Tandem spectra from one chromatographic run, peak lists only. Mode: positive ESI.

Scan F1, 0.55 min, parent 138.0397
```
84.9597 : 100%
56.9651 : 56%
102.9702 : 20%
133.0345 : 16%
104.9922 : 7%
90.9478 : 5%
115.0241 : 5%
120.9808 : 5%
121.0285 : 4%
97.9913 : 4%
```

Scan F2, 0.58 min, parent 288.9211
```
90.9766 : 100%
186.9119 : 26%
202.8859 : 10%
220.9341 : 9%
220.8967 : 8%
204.9226 : 8%
106.9507 : 3%
220.8593 : 2%
```

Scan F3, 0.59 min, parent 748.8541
```
96.9218 : 100%
232.8965 : 74%
112.8957 : 70%
98.9190 : 39%
114.8932 : 36%
234.8938 : 35%
216.9227 : 28%
222.8676 : 27%
224.8649 : 26%
80.9479 : 19%
```

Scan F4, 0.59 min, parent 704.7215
```
112.8957 : 100%
96.9217 : 47%
80.9478 : 43%
114.8931 : 41%
216.9223 : 34%
256.8206 : 27%
206.8937 : 24%
208.8910 : 21%
98.9189 : 17%
266.8492 : 16%
```

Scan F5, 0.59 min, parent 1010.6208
```
112.8957 : 100%
114.8932 : 43%
96.9218 : 43%
98.9189 : 13%
272.7947 : 9%
80.9479 : 9%
270.7973 : 7%
216.9223 : 6%
254.8208 : 6%
222.8669 : 6%
```

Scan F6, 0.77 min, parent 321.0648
```
229.0182 : 100%
228.9804 : 60%
246.9814 : 33%
199.0081 : 15%
211.0079 : 15%
223.0119 : 5%
149.0123 : 5%
172.9527 : 5%
228.0226 : 4%
154.9822 : 4%
```

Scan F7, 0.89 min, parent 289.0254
```
209.0593 : 100%
214.9892 : 73%
289.0265 : 63%
214.9354 : 27%
232.9989 : 24%
205.0376 : 9%
223.0480 : 8%
202.9897 : 4%
176.9743 : 4%
149.0118 : 3%
```

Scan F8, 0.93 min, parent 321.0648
```
229.0184 : 100%
211.0075 : 15%
228.9770 : 15%
199.0078 : 14%
246.9794 : 12%
223.0127 : 6%
209.0604 : 5%
222.0135 : 5%
302.1235 : 4%
208.0602 : 2%
```

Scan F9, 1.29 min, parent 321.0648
```
229.0183 : 100%
246.9790 : 39%
228.9720 : 24%
211.0079 : 17%
199.0079 : 16%
228.0220 : 5%
247.0289 : 3%
180.9975 : 2%
149.0125 : 2%
```

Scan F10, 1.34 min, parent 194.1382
```
165.9867 : 100%
149.0120 : 53%
164.9844 : 40%
131.0015 : 31%
166.9853 : 31%
148.0757 : 26%
177.0069 : 21%
135.0440 : 19%
149.9921 : 17%
109.9587 : 16%
```

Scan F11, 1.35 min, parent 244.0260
```
221.0106 : 100%
164.9843 : 13%
202.9998 : 12%
158.9808 : 5%
202.9702 : 3%
214.9398 : 3%
146.9739 : 3%
226.0344 : 3%
226.0710 : 3%
223.0745 : 3%
```

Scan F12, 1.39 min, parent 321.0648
```
229.0184 : 100%
246.9786 : 32%
199.0079 : 19%
228.9689 : 17%
211.0080 : 14%
221.0105 : 12%
228.0222 : 7%
149.0124 : 3%
209.0596 : 2%
247.0292 : 2%
```

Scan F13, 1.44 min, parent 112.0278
```
84.0150 : 100%
93.0203 : 76%
75.0097 : 16%
56.9651 : 16%
90.0151 : 5%
99.0203 : 4%
57.0339 : 3%
112.0280 : 3%
```

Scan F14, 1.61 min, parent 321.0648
```
229.0182 : 100%
246.9790 : 28%
228.9678 : 20%
211.0084 : 15%
199.0083 : 14%
149.0123 : 5%
209.0612 : 3%
180.9988 : 3%
154.9817 : 3%
131.0012 : 2%
```

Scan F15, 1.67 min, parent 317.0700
```
243.0341 : 100%
317.0710 : 73%
237.0646 : 35%
187.0079 : 26%
219.0540 : 26%
269.0508 : 16%
225.0220 : 14%
170.0812 : 11%
199.0080 : 9%
222.0758 : 9%
```

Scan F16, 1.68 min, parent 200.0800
```
119.0359 : 100%
200.0799 : 35%
128.0412 : 22%
163.0621 : 19%
128.9508 : 9%
184.0674 : 8%
156.0540 : 8%
112.0280 : 7%
147.0490 : 7%
74.0964 : 6%
```

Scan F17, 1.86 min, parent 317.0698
```
243.0342 : 100%
317.0709 : 41%
219.0537 : 13%
187.0081 : 11%
237.0639 : 10%
269.0502 : 8%
225.0230 : 8%
242.0380 : 5%
235.0261 : 3%
199.0082 : 3%
```

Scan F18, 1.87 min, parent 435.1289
```
219.0538 : 100%
237.0644 : 100%
255.0304 : 96%
399.1515 : 6%
235.0263 : 6%
273.0403 : 3%
260.0803 : 2%
```

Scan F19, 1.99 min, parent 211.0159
```
169.9898 : 100%
146.9739 : 85%
164.9844 : 25%
135.0230 : 12%
188.0002 : 9%
174.0424 : 8%
136.0268 : 7%
111.9844 : 7%
123.0229 : 5%
154.0375 : 4%
```

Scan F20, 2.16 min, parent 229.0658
```
209.0599 : 100%
199.0079 : 76%
164.9845 : 61%
154.9817 : 43%
188.0003 : 24%
211.0079 : 24%
172.9923 : 21%
155.0295 : 15%
113.9636 : 15%
180.9975 : 14%
```

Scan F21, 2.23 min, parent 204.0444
```
163.0179 : 100%
181.0286 : 41%
145.0075 : 33%
151.0181 : 10%
186.0583 : 8%
121.9580 : 6%
158.1176 : 6%
81.0006 : 4%
133.0074 : 4%
144.0654 : 3%
```

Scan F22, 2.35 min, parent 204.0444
```
163.0180 : 100%
181.0286 : 45%
145.0076 : 31%
151.0183 : 8%
121.9580 : 6%
133.0075 : 5%
81.0006 : 4%
126.0913 : 3%
186.1124 : 3%
126.0438 : 3%
```

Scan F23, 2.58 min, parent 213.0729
```
149.0121 : 100%
213.0732 : 56%
131.0016 : 53%
167.0227 : 21%
149.9403 : 17%
112.9907 : 12%
131.9298 : 11%
111.0803 : 8%
56.9652 : 7%
148.9694 : 6%
```

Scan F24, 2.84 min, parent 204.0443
```
163.0180 : 100%
181.0286 : 44%
145.0075 : 36%
168.1384 : 13%
151.0182 : 10%
121.9578 : 8%
186.1488 : 6%
133.0076 : 4%
139.9821 : 3%
81.0005 : 3%
```

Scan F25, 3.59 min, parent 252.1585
```
104.1069 : 100%
234.1484 : 98%
134.0965 : 83%
206.1540 : 50%
234.1130 : 38%
216.1023 : 22%
136.0620 : 21%
121.0647 : 19%
188.1068 : 19%
132.1021 : 19%
```

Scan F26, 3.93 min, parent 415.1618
```
245.0696 : 100%
263.0800 : 65%
227.0589 : 12%
268.0853 : 7%
415.1666 : 7%
286.0956 : 3%
```

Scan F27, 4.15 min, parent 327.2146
```
327.2134 : 100%
291.1954 : 72%
273.1844 : 42%
219.1382 : 35%
237.1466 : 21%
109.0649 : 20%
123.0802 : 18%
99.0803 : 17%
109.1011 : 17%
125.0962 : 17%
```

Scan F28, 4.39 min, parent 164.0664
```
100.0243 : 100%
118.0349 : 33%
82.0138 : 19%
115.0866 : 16%
123.0402 : 11%
105.0335 : 9%
149.0122 : 8%
121.9579 : 8%
123.9548 : 5%
141.0506 : 5%
```

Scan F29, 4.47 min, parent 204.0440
```
163.0179 : 100%
181.0287 : 41%
145.0076 : 36%
121.9579 : 30%
151.0184 : 8%
139.9815 : 6%
139.9683 : 5%
162.0310 : 4%
186.0340 : 4%
133.0076 : 3%
```

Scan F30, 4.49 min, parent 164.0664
```
100.0243 : 100%
118.0349 : 32%
115.0866 : 19%
82.0138 : 18%
123.0402 : 13%
149.0121 : 10%
121.9579 : 9%
105.0336 : 7%
123.9548 : 5%
141.0508 : 5%
```

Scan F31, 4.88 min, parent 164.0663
```
100.0243 : 100%
118.0349 : 34%
82.0138 : 19%
115.0866 : 17%
123.0402 : 15%
105.0334 : 9%
149.0121 : 8%
121.9579 : 7%
141.0508 : 6%
123.9548 : 5%
```

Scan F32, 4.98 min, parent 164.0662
```
100.0242 : 100%
118.0348 : 34%
82.0137 : 20%
115.0866 : 15%
123.0402 : 15%
149.0122 : 9%
105.0334 : 7%
141.0507 : 6%
121.9578 : 6%
123.9547 : 4%
```

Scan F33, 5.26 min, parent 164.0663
```
100.0243 : 100%
118.0349 : 34%
82.0137 : 19%
115.0866 : 17%
123.0402 : 14%
149.0121 : 9%
105.0335 : 7%
121.9578 : 6%
141.0508 : 5%
123.9548 : 4%
```

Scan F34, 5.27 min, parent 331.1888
```
313.1794 : 100%
331.1873 : 55%
203.1065 : 48%
159.0803 : 33%
285.1483 : 33%
267.1751 : 22%
133.0648 : 10%
285.1824 : 7%
185.0956 : 6%
145.0651 : 6%
```

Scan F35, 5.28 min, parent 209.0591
```
84.9597 : 100%
209.0599 : 52%
135.0231 : 36%
125.9862 : 33%
143.9968 : 29%
173.0388 : 18%
102.9701 : 15%
153.0339 : 14%
123.0232 : 9%
117.9594 : 5%
```

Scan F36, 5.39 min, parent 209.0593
```
84.9597 : 100%
209.0598 : 44%
135.0232 : 33%
125.9862 : 33%
143.9967 : 30%
173.0389 : 19%
102.9702 : 16%
153.0337 : 13%
123.0231 : 9%
117.9593 : 7%
```

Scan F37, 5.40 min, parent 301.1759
```
301.1776 : 100%
240.2320 : 88%
113.0709 : 34%
243.1352 : 25%
187.0165 : 23%
188.0244 : 13%
114.0795 : 10%
283.2398 : 5%
202.0045 : 4%
260.0088 : 4%
```

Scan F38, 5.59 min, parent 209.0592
```
84.9597 : 100%
209.0599 : 36%
125.9862 : 32%
135.0232 : 27%
143.9967 : 26%
102.9703 : 17%
173.0389 : 14%
153.0336 : 10%
117.9595 : 7%
123.0230 : 7%
```

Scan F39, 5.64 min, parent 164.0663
```
100.0243 : 100%
118.0349 : 32%
115.0866 : 23%
82.0137 : 20%
123.0401 : 15%
149.0120 : 10%
121.9578 : 6%
141.0506 : 6%
105.0335 : 6%
131.0016 : 5%
```

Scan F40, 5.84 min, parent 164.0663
```
100.0242 : 100%
118.0348 : 33%
115.0866 : 20%
82.0137 : 19%
123.0402 : 16%
149.0120 : 10%
105.0334 : 6%
121.9578 : 6%
141.0507 : 6%
131.0014 : 5%
```

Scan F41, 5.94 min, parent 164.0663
```
100.0242 : 100%
118.0349 : 33%
82.0137 : 21%
115.0865 : 17%
123.0402 : 16%
149.0120 : 8%
105.0335 : 7%
141.0507 : 7%
121.9578 : 6%
123.9548 : 3%
```

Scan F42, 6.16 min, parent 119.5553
```
79.0212 : 100%
88.0348 : 8%
99.0420 : 8%
63.9979 : 6%
74.0600 : 5%
91.0542 : 5%
103.0240 : 3%
61.0109 : 3%
100.0244 : 3%
56.0497 : 2%
```

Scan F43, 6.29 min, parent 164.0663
```
100.0243 : 100%
118.0349 : 29%
82.0138 : 18%
115.0866 : 17%
123.0402 : 15%
149.0122 : 8%
105.0335 : 6%
141.0507 : 6%
121.9579 : 5%
131.0014 : 4%
```

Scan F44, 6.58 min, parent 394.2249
```
371.2096 : 100%
353.2000 : 65%
227.0953 : 57%
245.1055 : 51%
243.0898 : 42%
257.1060 : 36%
261.1004 : 21%
275.1170 : 17%
394.2256 : 14%
335.1902 : 7%
```

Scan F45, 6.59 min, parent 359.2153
```
359.2163 : 100%
231.0959 : 13%
221.9964 : 10%
245.1129 : 5%
120.0873 : 3%
221.0428 : 3%
78.8985 : 2%
295.7802 : 2%
102.8519 : 2%
60.9397 : 2%
```

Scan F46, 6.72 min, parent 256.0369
```
171.0214 : 100%
113.0710 : 85%
187.0162 : 64%
215.0111 : 54%
189.0324 : 48%
233.0228 : 31%
170.0245 : 25%
212.0471 : 8%
209.0540 : 7%
214.9729 : 7%
```

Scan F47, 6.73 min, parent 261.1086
```
261.1088 : 100%
113.0711 : 38%
173.0230 : 18%
201.0717 : 16%
90.9770 : 15%
155.0130 : 13%
195.9686 : 13%
172.9530 : 12%
205.1230 : 10%
59.9015 : 8%
```

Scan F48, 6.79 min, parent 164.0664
```
100.0243 : 100%
118.0349 : 35%
82.0137 : 19%
123.0402 : 17%
115.0866 : 13%
141.0507 : 7%
105.0335 : 7%
149.0122 : 6%
121.9577 : 4%
131.0015 : 2%
```

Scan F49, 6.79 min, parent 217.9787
```
153.9369 : 100%
135.9263 : 62%
149.0121 : 42%
177.0072 : 24%
176.9530 : 23%
131.0016 : 15%
195.0179 : 11%
152.9642 : 10%
167.0228 : 9%
81.0005 : 9%
```

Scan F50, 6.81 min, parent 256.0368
```
171.0215 : 100%
113.0709 : 95%
187.0163 : 56%
189.0318 : 55%
215.0114 : 51%
233.0215 : 35%
205.0270 : 19%
170.0246 : 16%
209.0536 : 13%
212.0477 : 8%
```

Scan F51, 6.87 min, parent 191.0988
```
105.9629 : 100%
149.9527 : 31%
167.9633 : 18%
128.0194 : 11%
149.0234 : 6%
140.9509 : 5%
```

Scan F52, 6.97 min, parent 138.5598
```
56.9651 : 100%
113.0415 : 14%
97.9912 : 13%
104.0361 : 13%
121.0395 : 12%
113.9638 : 11%
128.9508 : 10%
72.9373 : 6%
84.0151 : 5%
56.9426 : 4%
```

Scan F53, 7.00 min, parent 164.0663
```
100.0243 : 100%
118.0349 : 33%
82.0137 : 21%
123.0402 : 18%
115.0865 : 15%
105.0334 : 7%
141.0508 : 7%
149.0123 : 6%
121.9576 : 3%
131.0015 : 2%
```

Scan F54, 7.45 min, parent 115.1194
```
58.0654 : 100%
87.0917 : 65%
56.0498 : 13%
```

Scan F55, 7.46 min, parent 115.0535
```
58.0654 : 100%
87.0916 : 66%
56.0498 : 12%
```

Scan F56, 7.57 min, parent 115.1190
```
58.0654 : 100%
87.0916 : 65%
56.0498 : 13%
```

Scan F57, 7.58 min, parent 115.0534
```
58.0654 : 100%
87.0917 : 66%
56.0498 : 13%
```

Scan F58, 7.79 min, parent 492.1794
```
446.1507 : 100%
428.1386 : 82%
348.1833 : 37%
451.1590 : 25%
247.1000 : 24%
205.0520 : 16%
423.1347 : 14%
246.0921 : 13%
261.1140 : 6%
260.1066 : 6%
```

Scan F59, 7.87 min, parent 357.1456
```
113.0711 : 100%
269.8759 : 65%
251.8651 : 61%
292.9138 : 28%
357.1463 : 28%
245.0787 : 26%
310.8992 : 21%
315.1551 : 21%
302.9380 : 20%
80.9479 : 19%
```

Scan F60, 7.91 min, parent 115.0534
```
58.0654 : 100%
87.0916 : 65%
56.0498 : 13%
```

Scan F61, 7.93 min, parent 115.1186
```
58.0654 : 100%
87.0916 : 63%
56.0498 : 12%
```

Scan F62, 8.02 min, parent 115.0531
```
58.0654 : 100%
87.0916 : 75%
56.0498 : 14%
```

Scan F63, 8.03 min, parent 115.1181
```
58.0654 : 100%
87.0916 : 66%
56.0498 : 13%
```

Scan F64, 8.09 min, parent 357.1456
```
113.0709 : 100%
80.9478 : 21%
97.1269 : 19%
260.8590 : 17%
105.9675 : 17%
274.9405 : 16%
202.8486 : 15%
309.9019 : 15%
136.9110 : 15%
```

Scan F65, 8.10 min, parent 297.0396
```
215.0112 : 100%
113.0709 : 67%
171.0214 : 47%
233.0218 : 44%
187.0163 : 31%
189.0320 : 27%
228.0197 : 22%
256.0371 : 12%
274.0247 : 11%
201.0719 : 8%
```

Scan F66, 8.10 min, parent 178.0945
```
137.0685 : 100%
119.0492 : 35%
155.9751 : 19%
58.0654 : 14%
88.0215 : 14%
111.9683 : 12%
129.9787 : 3%
136.0873 : 3%
128.9501 : 3%
70.9416 : 3%
```

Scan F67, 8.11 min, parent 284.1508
```
254.1412 : 100%
184.8890 : 79%
233.9004 : 28%
243.1381 : 28%
245.1358 : 10%
116.9721 : 10%
261.8945 : 8%
242.2480 : 8%
238.8781 : 7%
185.8884 : 6%
```

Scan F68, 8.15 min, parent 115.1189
```
58.0654 : 100%
87.0917 : 64%
56.0498 : 13%
```

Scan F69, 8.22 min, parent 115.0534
```
58.0654 : 100%
87.0916 : 68%
56.0498 : 14%
```

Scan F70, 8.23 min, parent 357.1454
```
113.0708 : 100%
80.9480 : 29%
120.9173 : 24%
357.1459 : 23%
74.0122 : 20%
```

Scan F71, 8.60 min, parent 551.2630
```
551.2664 : 100%
523.2728 : 28%
344.6791 : 4%
221.2337 : 4%
381.3696 : 4%
307.2694 : 4%
```

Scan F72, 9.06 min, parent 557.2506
```
539.2415 : 100%
513.2606 : 25%
557.2535 : 19%
209.1433 : 5%
87.9291 : 5%
116.1046 : 5%
180.1830 : 5%
251.2193 : 5%
84.0778 : 4%
```

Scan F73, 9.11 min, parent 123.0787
```
82.0525 : 100%
123.0802 : 6%
81.0448 : 5%
54.0342 : 3%
95.0603 : 2%
```

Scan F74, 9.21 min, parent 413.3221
```
413.3237 : 100%
371.1616 : 20%
372.1659 : 15%
222.0436 : 1%
```

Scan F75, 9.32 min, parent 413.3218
```
413.3240 : 100%
371.1632 : 18%
372.1654 : 12%
121.9982 : 2%
90.9768 : 2%
125.1408 : 2%
167.8146 : 2%
373.1644 : 2%
278.8162 : 2%
```

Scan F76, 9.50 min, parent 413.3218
```
413.3242 : 100%
371.1623 : 15%
372.1652 : 12%
328.2545 : 2%
90.9765 : 2%
107.9668 : 2%
```

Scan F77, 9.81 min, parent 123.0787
```
82.0525 : 100%
123.0788 : 5%
81.0447 : 5%
```

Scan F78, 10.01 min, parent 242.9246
```
202.1086 : 100%
161.0822 : 54%
106.9505 : 41%
220.1188 : 38%
179.0928 : 16%
130.1600 : 4%
201.0976 : 3%
97.0762 : 3%
214.0056 : 3%
187.9246 : 3%
```

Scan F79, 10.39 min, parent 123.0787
```
82.0526 : 100%
81.0446 : 5%
123.0790 : 4%
95.0604 : 3%
```

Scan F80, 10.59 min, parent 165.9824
```
142.9669 : 100%
124.0870 : 22%
165.9830 : 18%
83.0240 : 4%
83.0604 : 3%
122.0713 : 3%
124.0507 : 2%
```

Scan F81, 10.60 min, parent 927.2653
```
91.0574 : 100%
355.0696 : 58%
285.0092 : 55%
359.0283 : 54%
299.0613 : 47%
357.0675 : 38%
361.0259 : 35%
360.0279 : 33%
356.0702 : 33%
73.0468 : 33%
```

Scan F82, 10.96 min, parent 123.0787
```
82.0525 : 100%
81.0447 : 6%
123.0803 : 5%
95.0601 : 3%
```

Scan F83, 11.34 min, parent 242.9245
```
202.1087 : 100%
106.9506 : 62%
161.0825 : 35%
220.1190 : 20%
186.2219 : 5%
90.9766 : 5%
71.0857 : 4%
212.7500 : 4%
104.9017 : 4%
102.8700 : 4%
```

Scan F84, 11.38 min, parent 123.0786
```
82.0525 : 100%
123.0787 : 5%
81.0447 : 5%
95.0603 : 2%
```

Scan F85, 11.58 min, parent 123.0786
```
82.0525 : 100%
123.0799 : 7%
81.0448 : 6%
95.0604 : 3%
```

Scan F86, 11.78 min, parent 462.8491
```
90.9767 : 100%
158.9642 : 56%
122.9245 : 21%
448.1956 : 4%
458.7351 : 4%
226.9505 : 4%
200.9511 : 4%
123.9280 : 3%
76.0529 : 3%
75.9328 : 3%
```

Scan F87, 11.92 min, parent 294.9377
```
213.0158 : 100%
90.9766 : 99%
113.0709 : 57%
231.0263 : 41%
169.0265 : 39%
184.8893 : 33%
158.9643 : 30%
185.0213 : 22%
187.0366 : 20%
254.0419 : 11%
```

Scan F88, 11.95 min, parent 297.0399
```
215.0110 : 100%
113.0708 : 70%
171.0213 : 50%
233.0215 : 45%
187.0162 : 33%
189.0318 : 26%
228.0195 : 26%
256.0375 : 12%
274.0246 : 12%
212.0476 : 8%
```

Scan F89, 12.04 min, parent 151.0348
```
111.0199 : 100%
88.0040 : 98%
119.0632 : 85%
97.0093 : 55%
108.0560 : 38%
115.9638 : 31%
113.0706 : 29%
128.0189 : 23%
100.0240 : 20%
133.9743 : 18%
```

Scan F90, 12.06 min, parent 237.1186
```
173.0771 : 100%
191.0876 : 62%
172.9775 : 45%
131.0015 : 13%
154.9668 : 13%
196.0930 : 11%
149.0120 : 11%
125.9643 : 10%
214.1037 : 9%
112.9910 : 8%
```

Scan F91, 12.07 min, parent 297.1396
```
201.0717 : 100%
113.0708 : 35%
215.0110 : 24%
228.0194 : 20%
232.9274 : 14%
171.0211 : 13%
224.0877 : 11%
233.0215 : 11%
274.0245 : 10%
219.0823 : 9%
```

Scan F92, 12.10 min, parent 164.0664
```
100.0242 : 100%
82.0137 : 38%
115.0866 : 29%
118.0348 : 26%
123.0403 : 15%
149.0121 : 12%
131.0016 : 8%
121.9576 : 5%
141.0509 : 5%
123.9548 : 4%
```

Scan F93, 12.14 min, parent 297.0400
```
113.0709 : 100%
201.0718 : 96%
215.0111 : 75%
228.0195 : 63%
171.0213 : 41%
233.0215 : 36%
274.0247 : 33%
187.0162 : 29%
232.9275 : 26%
189.0320 : 21%
```

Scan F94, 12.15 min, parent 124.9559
```
90.0196 : 100%
81.0143 : 97%
60.9579 : 38%
83.0604 : 11%
72.0091 : 11%
99.0248 : 10%
102.0219 : 2%
```

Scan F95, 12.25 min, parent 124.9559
```
81.0143 : 100%
90.0196 : 72%
60.9579 : 42%
83.0603 : 23%
72.0090 : 11%
102.0220 : 10%
99.0248 : 4%
84.0443 : 4%
83.0489 : 4%
96.0443 : 3%
```

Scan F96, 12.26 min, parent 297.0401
```
215.0111 : 100%
113.0709 : 80%
171.0214 : 49%
233.0216 : 48%
201.0718 : 41%
187.0163 : 37%
228.0194 : 32%
189.0320 : 26%
274.0246 : 17%
214.9769 : 12%
```

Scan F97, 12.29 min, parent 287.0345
```
222.9930 : 100%
204.9825 : 42%
246.0089 : 14%
221.9964 : 3%
```

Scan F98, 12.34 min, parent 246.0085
```
223.0667 : 100%
222.9931 : 89%
204.9827 : 44%
176.9720 : 40%
180.9552 : 33%
205.0555 : 32%
186.0088 : 24%
194.9825 : 19%
116.9513 : 16%
195.0721 : 14%
```

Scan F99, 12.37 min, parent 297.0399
```
215.0111 : 100%
113.0709 : 72%
171.0215 : 54%
233.0217 : 51%
187.0164 : 36%
201.0719 : 33%
189.0320 : 26%
228.0196 : 21%
231.8994 : 14%
256.0374 : 12%
```

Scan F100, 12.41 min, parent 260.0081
```
113.0709 : 100%
114.0788 : 26%
188.0242 : 15%
177.0066 : 8%
173.0233 : 8%
191.0115 : 6%
149.0123 : 6%
155.9747 : 5%
170.9852 : 5%
208.0137 : 5%
```

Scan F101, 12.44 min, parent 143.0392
```
79.0178 : 100%
88.0230 : 56%
120.0235 : 33%
70.0126 : 19%
56.9651 : 9%
97.0075 : 4%
102.0337 : 3%
97.0283 : 2%
102.0130 : 2%
118.9673 : 2%
```

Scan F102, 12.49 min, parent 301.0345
```
113.0709 : 100%
114.0789 : 28%
188.0241 : 27%
187.0164 : 22%
260.0088 : 15%
254.8878 : 8%
253.8804 : 8%
205.0267 : 8%
236.8771 : 6%
214.0032 : 6%
```

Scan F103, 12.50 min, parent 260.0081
```
113.0709 : 100%
114.0788 : 24%
188.0244 : 19%
177.0073 : 11%
149.0117 : 8%
187.0165 : 6%
208.0141 : 5%
173.0236 : 5%
173.0010 : 5%
191.0123 : 4%
```

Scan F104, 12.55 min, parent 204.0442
```
163.0180 : 100%
181.0287 : 44%
145.0075 : 32%
121.9578 : 30%
151.0181 : 9%
192.1161 : 8%
113.9637 : 8%
111.9684 : 6%
139.9680 : 5%
139.9819 : 5%
```

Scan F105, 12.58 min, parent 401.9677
```
215.0112 : 100%
233.0216 : 62%
171.0217 : 31%
187.0168 : 21%
113.0706 : 20%
189.0322 : 14%
256.0377 : 11%
304.9513 : 10%
308.8054 : 9%
264.8721 : 5%
```

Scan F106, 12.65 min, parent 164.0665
```
100.0243 : 100%
118.0349 : 34%
82.0137 : 22%
115.0866 : 17%
123.0402 : 14%
149.0122 : 9%
121.9578 : 7%
141.0508 : 5%
105.0335 : 5%
123.9548 : 5%
```

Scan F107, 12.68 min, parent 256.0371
```
171.0215 : 100%
113.0709 : 65%
215.0112 : 56%
187.0164 : 56%
189.0320 : 52%
233.0217 : 27%
205.0270 : 12%
212.0482 : 7%
85.0760 : 4%
173.0004 : 3%
```

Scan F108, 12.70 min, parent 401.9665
```
215.0111 : 100%
233.0218 : 56%
171.0214 : 21%
113.0709 : 17%
187.0164 : 15%
189.0320 : 12%
256.0374 : 10%
264.8727 : 9%
282.8825 : 5%
304.9514 : 4%
```

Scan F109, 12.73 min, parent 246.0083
```
222.9930 : 100%
204.9826 : 40%
176.9718 : 31%
203.9040 : 23%
186.0087 : 23%
204.0192 : 18%
222.0295 : 16%
193.0032 : 11%
246.0090 : 11%
194.9822 : 10%
```

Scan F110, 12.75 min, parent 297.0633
```
215.0111 : 100%
171.0215 : 53%
233.0217 : 49%
113.0709 : 47%
187.0164 : 35%
189.0320 : 26%
205.0270 : 9%
256.0375 : 8%
212.0478 : 6%
201.0719 : 5%
```

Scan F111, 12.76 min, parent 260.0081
```
113.0709 : 100%
114.0789 : 22%
188.0240 : 22%
191.0113 : 8%
177.0072 : 7%
173.0009 : 6%
187.0162 : 6%
149.0126 : 4%
170.9854 : 4%
208.0143 : 4%
```

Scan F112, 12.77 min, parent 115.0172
```
58.0654 : 100%
87.0917 : 68%
56.0498 : 13%
71.0292 : 2%
```

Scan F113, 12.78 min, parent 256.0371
```
171.0215 : 100%
113.0709 : 63%
187.0164 : 54%
215.0112 : 53%
189.0320 : 50%
233.0218 : 27%
205.0270 : 12%
212.0484 : 5%
85.0760 : 4%
173.0006 : 3%
```

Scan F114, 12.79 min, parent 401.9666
```
215.0111 : 100%
233.0217 : 57%
171.0214 : 23%
113.0709 : 22%
187.0164 : 13%
189.0319 : 12%
256.0374 : 11%
264.8724 : 10%
308.8072 : 6%
282.8831 : 5%
```

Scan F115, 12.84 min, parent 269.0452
```
187.0164 : 100%
205.0269 : 34%
113.0709 : 18%
228.0428 : 6%
173.0007 : 3%
136.0614 : 3%
183.0116 : 3%
213.8857 : 2%
228.0188 : 2%
```

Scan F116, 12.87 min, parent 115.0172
```
58.0654 : 100%
87.0917 : 66%
56.0498 : 13%
71.0291 : 3%
```

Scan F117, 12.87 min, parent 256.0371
```
171.0215 : 100%
113.0709 : 69%
187.0163 : 60%
215.0112 : 57%
189.0320 : 54%
233.0216 : 29%
205.0269 : 15%
212.0478 : 7%
85.0760 : 5%
173.0014 : 4%
```

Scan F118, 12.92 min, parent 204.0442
```
163.0180 : 100%
181.0287 : 42%
145.0076 : 35%
139.9820 : 24%
121.9578 : 23%
151.0182 : 9%
113.9637 : 8%
133.0075 : 5%
111.9684 : 4%
139.9680 : 4%
```

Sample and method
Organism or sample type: Equus quagga boehmi
Instrument: Q Exactive
Preparation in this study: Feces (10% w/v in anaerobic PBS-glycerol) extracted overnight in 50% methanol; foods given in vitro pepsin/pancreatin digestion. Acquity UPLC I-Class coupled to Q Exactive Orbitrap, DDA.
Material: feces
Method: LC-MS/MS, Q Exactive, DDA
Extract: 50% methanol
Study: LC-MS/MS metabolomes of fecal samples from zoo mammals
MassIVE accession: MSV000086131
